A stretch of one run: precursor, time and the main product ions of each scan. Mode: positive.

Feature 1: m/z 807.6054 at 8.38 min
357.2922 8
358.2956 3
413.2838 3
415.2985 100
416.3019 30
417.3042 4
433.3083 12
434.3123 3

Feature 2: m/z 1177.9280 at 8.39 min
339.2812 10
340.2841 3
357.2954 100
357.9122 2
358.2965 49
359.2985 5
375.3040 27
376.3067 7
393.3144 3
767.6105 4
785.6237 22
786.6265 9
787.6285 2

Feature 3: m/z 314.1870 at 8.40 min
103.0583 41
104.0598 8
112.0813 4
128.0674 3
131.0541 100
132.0572 10
135.0492 11
138.0960 25
153.1189 3
157.0695 3
161.0647 39
162.0687 5
201.0973 7
314.1853 11

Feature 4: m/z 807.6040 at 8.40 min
357.2917 9
358.2955 3
413.2830 6
415.2976 100
416.3002 29
417.3024 4
433.3086 12
434.3109 4

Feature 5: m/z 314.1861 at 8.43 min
103.0581 34
112.0798 9
115.0583 10
131.0537 84
132.0569 14
138.0956 20
141.0744 69
142.0781 16
161.0661 19
169.0703 100
170.0734 20
197.0650 33
199.0817 27
227.0782 44

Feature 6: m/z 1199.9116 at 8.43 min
413.2818 28
413.3407 2
414.2812 9
415.2972 100
416.3006 28
417.3031 5
433.3085 12
434.3122 3
807.6023 13
808.6017 8
809.6097 3

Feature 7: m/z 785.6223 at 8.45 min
195.1442 4
215.1862 4
221.1609 3
243.2189 4
337.2655 4
339.2805 9
355.2764 14
356.2797 4
357.2925 100
358.2958 28
359.2987 4
373.2869 8
374.2909 4
375.3021 5

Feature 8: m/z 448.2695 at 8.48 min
107.0890 15
119.0891 15
131.0213 13
131.0899 22
132.0162 100
145.1072 15
146.0323 14
147.1221 20
159.1222 15
171.1240 14
192.0412 18
388.2436 29
402.2609 34
448.2694 47

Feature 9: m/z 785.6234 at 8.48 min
161.1361 3
195.1442 4
215.1860 5
221.1622 4
229.1996 3
243.2203 3
321.2716 4
339.2805 11
340.2853 3
355.2744 8
357.2929 100
358.2951 28
373.2869 6
375.3053 3

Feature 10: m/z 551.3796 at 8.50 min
126.0954 3
136.1170 26
137.1201 3
180.1086 100
181.1108 15
259.1899 17
260.1923 4
301.2016 3
305.1965 5
426.2906 5

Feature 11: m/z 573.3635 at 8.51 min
146.0613 13
148.0770 22
149.0848 5
180.1086 5
202.0902 81
203.0929 13
281.1716 8
283.1851 5
315.1787 100
316.1824 17
323.1826 4
327.1787 40
328.1806 10
573.3639 26

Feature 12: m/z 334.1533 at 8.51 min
97.9994 14
161.1372 22
166.0952 18
207.0389 48
207.0881 14
208.0391 33
223.0712 47
224.0724 15
225.0532 100
226.0518 19
227.0485 33
264.0634 16
281.0653 24
299.0763 25

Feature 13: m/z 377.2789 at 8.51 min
107.0906 45
121.1060 23
133.1064 37
135.1227 29
147.1217 38
149.1366 41
161.1373 49
175.1540 28
189.1692 26
201.1696 33
215.1859 28
247.1785 24
357.2905 100
377.2804 31

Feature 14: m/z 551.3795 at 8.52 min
124.0806 3
126.0966 4
136.1169 23
180.1079 100
181.1115 11
259.1883 15
260.1916 2
261.2029 2
301.2023 2
305.1971 4
426.2920 4
511.3573 2

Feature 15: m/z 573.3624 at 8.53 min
146.0626 15
148.0781 18
162.0620 8
180.1063 8
202.0911 100
203.0934 17
245.1573 6
283.1886 11
315.1778 99
316.1833 19
327.1793 50
450.2001 8
571.3807 6
573.3663 28

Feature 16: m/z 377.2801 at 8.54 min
119.0916 39
121.1051 50
133.1059 60
135.1219 63
145.1050 36
147.1227 85
149.1377 75
161.1383 71
175.1524 41
201.1698 54
247.1782 47
249.1887 38
357.2925 100
358.2920 39

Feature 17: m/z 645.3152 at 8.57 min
143.0724 9
168.1060 7
180.1063 13
261.2299 7
272.1311 7
334.1523 100
335.1597 30
335.2375 13
336.1579 11
336.2512 8
337.2054 8
337.2464 30
352.1711 7
415.2876 8

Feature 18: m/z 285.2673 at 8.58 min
93.0733 31
105.0742 36
107.0903 65
119.0899 36
123.1209 38
135.1208 47
147.1207 39
149.1386 81
161.1381 36
175.1532 100
189.1720 78
201.1701 30
203.1862 30
285.2701 41

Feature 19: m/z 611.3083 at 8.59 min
111.0965 3
133.1047 4
180.1081 5
213.1294 3
219.0794 3
281.1453 4
312.1710 7
321.1313 4
323.1339 3
334.1564 4
357.2080 3
552.2902 3
609.3950 3
611.3102 100

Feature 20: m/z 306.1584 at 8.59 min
180.1098 21
202.1054 27
208.1045 23
209.1144 38
210.1208 38
216.1214 77
223.1281 45
225.1264 25
228.1178 18
235.1297 36
237.1302 57
246.1347 100
253.1428 24
276.1454 45

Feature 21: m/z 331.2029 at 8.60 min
173.0661 31
183.0877 11
191.1128 28
197.1028 21
203.1139 12
205.1291 14
215.1143 100
216.1175 12
225.1352 31
229.1301 17
243.1459 21
267.1834 41
285.1947 62
286.1980 12

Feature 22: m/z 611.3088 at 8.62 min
168.1057 9
180.1063 12
273.2021 7
279.1982 9
281.1837 8
285.1967 8
312.1726 8
328.1616 8
331.2029 14
449.2714 7
484.2882 10
553.3086 7
609.4119 9
611.3085 100

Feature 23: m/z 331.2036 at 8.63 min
173.0661 24
191.1133 30
197.1034 28
203.1131 15
205.1294 11
215.1146 100
216.1173 17
217.1289 12
225.1348 32
229.1297 17
243.1469 28
267.1839 42
285.1956 53
286.1985 14

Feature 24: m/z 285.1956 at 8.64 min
129.0701 18
147.1178 17
149.1371 22
169.1063 19
173.0669 18
183.0854 16
191.1921 19
197.1036 18
200.0908 18
201.0607 31
202.0671 16
215.1145 100
225.1332 19
227.1140 19

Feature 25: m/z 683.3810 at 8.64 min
180.1099 3
307.1786 15
308.1816 3
309.1941 3
331.2075 2
333.2077 3
350.2816 4
353.1853 100
354.1885 19
355.1962 5
355.3041 3
357.2134 3
371.1978 15
372.2001 3

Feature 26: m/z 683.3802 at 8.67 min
168.1074 16
180.1098 15
219.1363 12
287.1419 11
307.1748 15
349.2148 14
350.2175 12
353.1848 100
354.1544 16
354.1878 23
365.2819 14
371.1941 24
375.2621 19
377.2790 13

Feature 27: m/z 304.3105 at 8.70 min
91.0564 23
121.1073 22
131.0923 11
147.1204 19
149.0975 15
180.1095 19
193.1732 11
212.2449 100
213.2476 19
216.1227 12
223.1305 16
246.1344 18
302.3162 18
304.3089 99

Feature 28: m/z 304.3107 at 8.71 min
91.0576 66
105.0733 17
134.0643 16
149.1390 22
161.1364 22
175.1546 16
180.1060 36
210.1194 28
212.2452 98
213.2505 36
214.2585 19
246.1387 20
276.1426 21
304.3110 100

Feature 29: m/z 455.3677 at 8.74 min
99.0454 51
119.0898 89
135.1229 56
145.1058 67
149.1370 42
159.1239 59
161.1364 86
175.1514 43
187.1506 71
189.1696 69
191.1870 61
201.1715 100
203.1834 99
415.2935 85

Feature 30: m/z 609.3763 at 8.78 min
144.0776 22
189.0987 22
226.0900 17
259.1625 16
287.1727 16
289.1609 18
301.1680 20
305.1845 32
484.2859 100
485.2898 50
486.3134 17
509.2794 14
524.9598 17
607.3832 14

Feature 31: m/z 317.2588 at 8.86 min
95.0858 19
112.0786 19
135.0486 100
135.1211 21
137.1007 19
145.0719 20
145.1061 33
149.0647 19
149.0991 22
173.1354 20
185.1055 19
187.1190 19
225.1715 21
315.0947 19

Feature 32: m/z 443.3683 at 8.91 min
98.9891 18
107.0902 14
108.0834 15
109.1033 13
121.1039 17
137.0985 28
149.1376 26
155.0151 42
163.1087 13
165.0966 100
166.0998 21
173.1379 13
203.1826 15
380.7018 13

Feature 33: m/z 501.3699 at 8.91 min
133.1068 25
134.1111 18
135.1187 15
161.1128 16
175.1613 16
187.0793 17
187.1554 21
191.1135 17
203.0723 21
245.1613 16
297.1675 18
442.2922 15
499.3857 35
501.3720 100

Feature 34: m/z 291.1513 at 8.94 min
202.1096 35
203.1136 26
209.1142 43
215.1112 31
218.1194 29
222.1238 71
223.1112 24
223.1318 28
231.1259 64
240.1327 48
241.1374 22
243.1255 31
252.1368 35
261.1379 100

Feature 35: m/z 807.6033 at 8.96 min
180.1062 2
357.2943 2
358.2857 3
399.2948 4
413.2821 5
414.7953 2
415.2956 100
415.3564 4
415.3681 3
416.2994 27
417.2985 3
433.3057 14
434.3109 4
449.2715 2

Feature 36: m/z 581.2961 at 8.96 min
91.0607 9
134.1016 6
144.0559 7
162.0253 7
168.1040 7
180.1125 8
213.1656 7
227.1069 7
247.1832 7
357.2888 8
430.2147 7
465.2361 7
537.2540 8
581.2941 100

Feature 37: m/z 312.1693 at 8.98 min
103.0565 12
131.0525 48
138.0961 14
141.0745 80
149.0200 9
159.0494 8
161.0645 18
169.0694 100
170.0718 21
197.0657 30
198.0700 10
199.0815 35
209.0736 8
227.0769 46

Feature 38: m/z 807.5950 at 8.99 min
109.0690 4
155.0805 5
165.0587 5
180.1069 7
293.1987 6
357.2918 8
375.2626 5
387.1779 5
413.2826 13
414.2795 10
415.2952 100
416.2993 26
418.2222 5
433.3049 16

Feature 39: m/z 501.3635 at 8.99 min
117.0701 23
136.1277 30
166.0946 25
179.1115 20
180.1000 21
187.1550 18
233.1597 20
382.1945 88
430.2178 18
483.3717 18
485.2263 23
499.2996 19
499.3885 100
501.3687 91

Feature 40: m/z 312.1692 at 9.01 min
103.0598 11
115.0637 9
131.0539 20
135.1197 8
138.0963 6
141.0739 75
142.0772 9
159.0482 10
161.0641 6
169.0699 100
170.0735 15
197.0661 28
199.0809 26
227.0762 50

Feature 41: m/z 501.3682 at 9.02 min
147.1201 14
149.1407 21
161.1369 21
163.1513 16
189.0997 15
303.1414 12
345.2928 13
382.1999 14
415.3181 14
415.7904 12
483.3498 18
484.3657 17
499.3913 100
501.3637 62

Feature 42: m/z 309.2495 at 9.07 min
115.0565 13
119.0909 11
131.0552 18
135.1278 9
138.0955 10
141.0743 63
161.0607 12
169.0696 100
174.1078 8
193.1292 18
197.0650 26
199.0829 19
227.0783 56
309.2512 14

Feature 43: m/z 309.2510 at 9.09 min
103.0590 13
131.0552 14
138.0979 19
141.0753 98
159.1273 11
161.0632 10
164.1105 17
169.0701 100
193.1337 9
197.0648 24
199.0808 39
201.0708 9
227.0771 54
282.0945 9

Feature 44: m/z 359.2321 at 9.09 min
119.0914 12
121.1074 12
133.1065 17
147.1201 16
149.1376 16
163.1541 14
175.1571 14
189.1693 15
211.1546 13
215.1883 21
247.1734 14
261.1866 14
357.2887 23
359.2313 100

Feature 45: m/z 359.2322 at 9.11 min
109.1063 19
119.0900 19
123.0466 23
135.1230 21
147.1228 20
159.1181 22
161.1399 17
187.1523 25
189.1653 18
215.1821 28
302.1502 18
357.2176 73
357.2884 24
359.2300 100

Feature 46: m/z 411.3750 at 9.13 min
133.1080 21
141.0714 18
147.1208 18
149.1008 84
160.0929 20
174.1073 22
175.1173 27
187.1180 17
189.1338 100
190.1353 21
203.1465 23
204.1521 22
311.1945 20
327.1705 19

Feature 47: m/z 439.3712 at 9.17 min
119.0909 31
121.1044 38
133.1052 34
135.1210 29
137.1378 49
149.1367 38
163.1505 38
175.1538 47
177.1672 31
189.1689 89
191.1827 91
201.1708 37
203.1847 100
205.2007 44

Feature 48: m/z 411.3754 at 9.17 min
107.0892 11
149.1009 100
150.1038 13
159.0841 13
159.1245 11
173.0949 15
174.1103 15
175.1143 35
187.1585 11
189.1326 96
190.1372 16
191.1488 11
203.1495 51
411.3802 13

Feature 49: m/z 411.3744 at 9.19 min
109.1038 9
137.1430 8
149.1014 100
150.1038 8
163.1124 9
171.1194 9
174.1091 8
175.1146 32
176.1208 8
188.1258 9
189.1329 81
190.1368 15
203.1489 16
411.3801 13

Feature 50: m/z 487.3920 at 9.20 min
107.0899 10
149.0923 10
161.1431 8
187.1592 10
202.0684 13
227.1165 8
243.1211 8
246.0775 8
282.1003 9
297.7049 8
307.1278 8
311.2157 9
485.3178 8
487.3922 100

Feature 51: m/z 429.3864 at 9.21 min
121.1029 11
145.0655 15
147.1209 11
149.1010 100
150.1032 24
175.1147 12
189.1333 59
190.1376 20
203.1487 23
216.1220 8
252.1358 9
280.2766 9
283.1543 9
298.2804 16

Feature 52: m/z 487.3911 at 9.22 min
107.0957 21
126.0920 21
131.0914 16
145.1037 19
159.0766 16
166.0919 19
180.1042 21
199.1563 22
201.1688 16
243.2667 15
343.6697 14
345.1786 19
485.3417 21
487.3878 100

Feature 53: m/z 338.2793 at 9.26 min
105.0730 58
107.0884 40
119.0903 49
121.1046 65
133.1047 68
135.1195 32
145.1039 52
147.1209 54
159.1216 50
161.1369 100
171.1254 25
189.1704 25
227.1870 25
229.1991 30

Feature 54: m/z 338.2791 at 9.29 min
105.0729 79
107.0885 73
109.1052 32
119.0903 100
131.0532 39
133.1049 84
135.1195 42
145.1052 46
147.1209 57
159.1210 45
161.1372 93
173.1364 46
189.1694 60
229.2025 40

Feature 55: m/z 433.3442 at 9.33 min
107.0894 22
145.0654 14
145.1048 27
147.1217 32
149.1026 12
149.1348 15
161.1375 22
165.0970 29
255.2194 100
256.2207 36
271.2162 18
273.2293 71
274.2334 20
397.3195 26

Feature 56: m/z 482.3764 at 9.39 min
95.0880 12
104.1111 79
105.1150 12
125.0042 19
163.1473 13
165.0965 93
166.0692 14
166.0999 19
167.0951 12
184.0776 100
191.1079 12
206.1330 15
231.1448 14
482.3730 52

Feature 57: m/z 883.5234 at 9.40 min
180.1073 41
181.1092 6
287.1502 10
299.1487 100
300.1515 24
301.1527 5
305.1966 21
464.2315 7
465.2351 4
591.3377 64
591.4144 5
592.3401 27
593.3298 4
756.4213 6

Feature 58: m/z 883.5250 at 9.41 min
180.1070 32
181.1125 4
273.1331 5
287.1465 12
299.1489 100
300.1505 26
301.1595 4
305.1959 20
306.1980 5
464.2303 7
591.3368 77
592.3398 32
593.3407 6
756.4163 6

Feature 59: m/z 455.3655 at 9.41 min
111.0853 30
133.1034 30
147.1222 30
149.0995 32
149.1368 30
155.0148 100
159.1210 30
161.1366 39
163.1530 50
175.1542 33
187.1543 32
189.1688 41
201.1715 35
409.3617 33

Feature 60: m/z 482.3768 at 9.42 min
104.1108 72
125.0027 38
149.1004 25
150.1020 17
165.0964 46
166.1005 25
181.0302 20
184.0782 100
189.1339 23
199.1604 16
205.1274 17
240.1057 19
479.3172 17
480.3649 27

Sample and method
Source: Homo sapiens
Mass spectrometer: maXis
Study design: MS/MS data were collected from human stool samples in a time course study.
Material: stool
Method: maXis instrument, MS/MS
Dataset: Human Stool Study from Human Stool
Keywords: Human, Time Course, Stool
